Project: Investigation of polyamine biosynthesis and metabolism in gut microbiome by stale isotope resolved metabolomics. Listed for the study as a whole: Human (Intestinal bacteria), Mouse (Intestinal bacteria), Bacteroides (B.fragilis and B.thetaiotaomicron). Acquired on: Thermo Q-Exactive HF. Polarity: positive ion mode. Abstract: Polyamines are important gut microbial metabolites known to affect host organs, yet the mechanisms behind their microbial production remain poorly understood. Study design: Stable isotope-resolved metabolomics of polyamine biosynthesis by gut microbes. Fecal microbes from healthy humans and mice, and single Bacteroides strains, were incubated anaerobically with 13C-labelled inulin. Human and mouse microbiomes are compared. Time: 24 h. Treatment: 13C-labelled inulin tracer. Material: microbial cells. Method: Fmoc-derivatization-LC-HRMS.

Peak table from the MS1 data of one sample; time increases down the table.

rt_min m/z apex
7.65 459.1210 6.4e5
7.66 177.0697 1.6e6
7.66 194.0960 5.0e6
7.66 212.1064 4.8e6
7.66 482.2278 1.5e6
7.66 611.2011 1.4e6
7.67 728.2432 3.0e6
7.68 552.6380 1.2e6
7.68 79.0223 8.2e5
7.68 318.2994 7.7e5
7.68 182.0679 6.5e5
7.68 195.0799 2.7e6
7.68 356.2931 6.2e5
7.69 733.1986 4.5e6
7.69 729.2467 1.6e6
7.69 204.0319 8.8e5
7.69 167.0851 7.3e5
7.69 612.2041 6.2e5
7.69 91.9871 1.7e6
7.69 128.1432 8.2e5
7.69 195.0996 7.4e5
7.70 468.2120 1.3e6
7.70 180.1012 2.5e6
7.70 79.0547 1.4e6
7.70 129.1273 9.3e5
7.71 181.0642 2.5e6
7.71 176.0614 1.0e6
7.71 182.0951 7.4e5
7.72 450.2378 1.0e6
7.72 333.0744 8.0e5
7.72 556.2638 7.6e5
7.72 171.1013 1.7e6
7.72 133.1010 7.6e5
7.73 79.0548 1.7e6
7.74 130.1989 1.1e6
7.74 189.1119 1.1e6
7.74 207.1224 2.2e6
7.74 588.1637 1.3e6
7.75 114.0914 2.6e6
7.76 130.1221 1.1e6
7.76 149.0958 7.1e5
7.76 102.1279 3.7e6
7.76 355.2105 1.1e6
7.76 153.0907 8.7e5
7.77 394.0679 3.7e6
7.77 209.0957 2.1e6
7.77 253.0855 9.0e5
7.77 88.1125 3.3e6
7.77 136.0213 2.1e6
7.77 90.0553 2.0e6
7.78 130.1538 2.8e6
7.78 130.1186 1.2e6
7.78 130.1501 7.6e5
7.81 116.0527 2.0e6
7.81 130.1224 1.0e6
7.82 88.1125 3.3e6
7.82 516.2099 6.9e5
7.82 89.0601 3.9e6
7.82 130.1542 3.2e6
7.82 214.0891 1.4e6
7.83 494.2277 1.3e6
7.83 425.2062 9.5e5
7.83 116.1071 7.1e5
7.84 317.3237 4.6e6
7.84 130.1988 1.2e6
7.85 118.0651 1.2e6
7.85 98.5123 6.2e5
7.86 130.1183 1.2e6
7.86 88.1125 3.4e6
7.88 101.0599 5.1e6
7.88 298.1432 6.9e5
7.88 256.1618 2.4e6
7.88 273.2976 1.1e6
7.89 104.0497 2.9e6
7.89 435.1906 2.3e6
7.89 130.1542 3.4e6
7.89 130.1548 3.1e6
7.89 300.2163 1.1e6
7.90 272.2942 5.0e6
7.90 272.1851 3.7e6
7.90 195.1377 2.3e6
7.90 151.1478 7.7e5
7.90 225.1481 6.9e5
7.90 109.1013 6.7e5
7.90 121.1012 6.4e5
7.90 327.1414 6.3e5
7.90 89.0601 4.1e6
7.90 102.1280 3.5e6
7.90 172.1693 3.0e6
7.90 104.0708 6.6e5
7.91 148.0601 7.0e5
7.92 130.1978 1.2e6
7.92 130.1221 1.1e6
7.92 420.0924 8.7e5
7.92 153.1271 2.9e6
7.92 348.1199 2.5e6
7.92 326.1380 2.4e6
7.93 179.0765 2.7e6
7.94 257.1279 2.4e6
7.94 297.2840 1.7e6
